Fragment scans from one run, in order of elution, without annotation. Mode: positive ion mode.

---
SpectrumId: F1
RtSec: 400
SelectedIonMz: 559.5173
moz: [559.517,557.422,515.384,441.301,353.971,307.266,216.921,200.139,189.021,158.967]
intensity: [100,10,8,10,12,8,9,10,11,17]

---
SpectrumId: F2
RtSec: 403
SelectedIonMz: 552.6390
moz: [552.637,550.628,415.996,298.347,297.298,286.982,266.107,190.909,160.948,80.951]
intensity: [11,100,6,8,7,6,5,6,5,6]

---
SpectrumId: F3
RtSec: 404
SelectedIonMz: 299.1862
moz: [299.187,297.152,253.183,241.041,185.889,184.890,115.964]
intensity: [100,7,4,9,10,17,5]

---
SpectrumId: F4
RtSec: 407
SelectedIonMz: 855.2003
moz: [855.201,797.486,586.694,373.093,372.105,371.104,357.069,356.076,355.071,299.159]
intensity: [100,15,17,13,39,20,16,15,18,13]

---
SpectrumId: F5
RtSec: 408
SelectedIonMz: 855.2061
moz: [855.201,446.127,445.124,429.092,373.103,372.104,371.107,359.028,357.071,355.075]
intensity: [100,10,10,11,24,15,35,9,23,30]

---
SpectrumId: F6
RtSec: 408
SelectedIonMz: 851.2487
moz: [503.105,445.129,429.091,371.106,359.026,356.076,355.072,299.062,297.087,147.068]
intensity: [22,32,46,100,29,46,90,21,24,19]

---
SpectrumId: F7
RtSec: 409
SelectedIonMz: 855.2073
moz: [855.210,430.093,372.101,371.109,358.082,357.064,356.079,355.068,341.024,299.066]
intensity: [100,11,25,22,11,11,9,14,10,10]

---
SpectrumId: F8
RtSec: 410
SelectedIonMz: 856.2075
moz: [856.204,764.527,521.769,447.119,446.129,430.079,381.334,358.825,342.773,121.015]
intensity: [100,9,10,10,9,10,11,10,9,11]

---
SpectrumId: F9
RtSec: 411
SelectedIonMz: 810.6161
moz: [808.588,807.564,806.587,805.189,748.509,644.852,521.370,469.725,342.788,184.076]
intensity: [11,10,11,6,7,7,7,6,6,100]

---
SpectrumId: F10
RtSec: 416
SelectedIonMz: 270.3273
moz: [158.186]
intensity: [100]

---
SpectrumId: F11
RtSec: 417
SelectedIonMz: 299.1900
moz: [279.285,184.984,184.892]
intensity: [48,30,100]

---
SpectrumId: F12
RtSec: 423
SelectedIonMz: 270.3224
moz: [254.246,210.180,208.017,86.061]
intensity: [100,62,36,78]

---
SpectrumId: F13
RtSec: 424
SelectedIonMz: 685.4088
moz: [629.605,519.249,450.749,433.091,380.789,355.067,239.082,216.924,208.917,162.015]
intensity: [62,41,45,47,100,42,56,72,45,51]

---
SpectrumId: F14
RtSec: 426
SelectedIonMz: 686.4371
moz: [686.435,684.206,429.093,378.924,359.027,355.079,352.910,294.797,221.088,216.923]
intensity: [100,26,14,11,18,14,13,11,14,14]

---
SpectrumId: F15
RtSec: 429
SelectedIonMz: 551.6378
moz: [551.633,549.333,487.954,431.240,406.238,298.349,216.929,205.166,142.939,134.015]
intensity: [100,15,9,8,8,9,13,8,11,8]

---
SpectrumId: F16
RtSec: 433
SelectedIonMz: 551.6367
moz: [551.635,422.788,354.802,352.803,332.840,298.346,231.180,226.950,216.924,133.064]
intensity: [100,11,11,10,10,23,10,14,16,10]

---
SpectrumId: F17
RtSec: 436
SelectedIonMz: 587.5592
moz: [545.024,519.265,473.038,417.267,386.750,299.131,254.821,248.864,198.862,92.975]
intensity: [85,79,64,64,85,100,84,95,52,66]

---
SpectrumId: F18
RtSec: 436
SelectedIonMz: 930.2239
moz: [930.225,648.561,630.685,544.281,470.828,447.127,371.112,355.073,218.923,213.052]
intensity: [100,18,32,18,17,33,19,29,29,23]

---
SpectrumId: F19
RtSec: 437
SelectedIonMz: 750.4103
moz: [713.400,712.380,711.383,710.380,709.382,664.850,568.926,544.893,364.291,327.889]
intensity: [10,21,56,45,100,9,9,12,9,7]

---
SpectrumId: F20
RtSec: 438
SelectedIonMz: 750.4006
moz: [715.144,712.380,711.386,711.283,710.385,709.382,693.344,609.535,443.186,216.921]
intensity: [8,13,58,6,57,100,6,7,7,7]

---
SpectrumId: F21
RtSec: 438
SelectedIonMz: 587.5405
moz: [587.547,585.546,518.348,353.273,310.842,245.953,226.953,208.917,158.967,82.943]
intensity: [100,9,7,7,7,8,8,6,8,7]

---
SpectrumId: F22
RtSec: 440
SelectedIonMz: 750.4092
moz: [712.383,712.320,711.387,710.376,709.382,694.351,693.351,315.049,255.933,125.006]
intensity: [9,7,38,24,100,10,16,8,7,7]

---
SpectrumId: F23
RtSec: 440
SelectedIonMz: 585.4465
moz: [585.451,519.251,393.205,351.182,314.096,283.089,266.879,257.023,185.896,82.942]
intensity: [100,13,20,12,18,16,14,19,12,22]

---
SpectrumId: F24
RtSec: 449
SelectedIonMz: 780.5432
moz: [780.554,647.566,597.480,596.537,410.862,226.948,184.074,174.955,146.982,86.099]
intensity: [46,25,17,15,14,15,100,15,40,14]

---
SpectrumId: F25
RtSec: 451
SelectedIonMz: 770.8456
moz: [768.590,424.901,389.714,330.271,237.912,236.890,184.074,176.928,175.040,86.096]
intensity: [14,8,8,11,8,10,100,8,10,9]

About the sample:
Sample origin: Homo sapiens
MS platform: maXis
Preparation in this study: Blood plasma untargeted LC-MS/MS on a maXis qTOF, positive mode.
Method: LC-MS/MS positive mode maXis
Time: 360 min after dosing
Clinical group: after antibiotics
Material: blood plasma
Treatment: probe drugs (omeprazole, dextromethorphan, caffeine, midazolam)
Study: INN - Drug Metabolism Blood
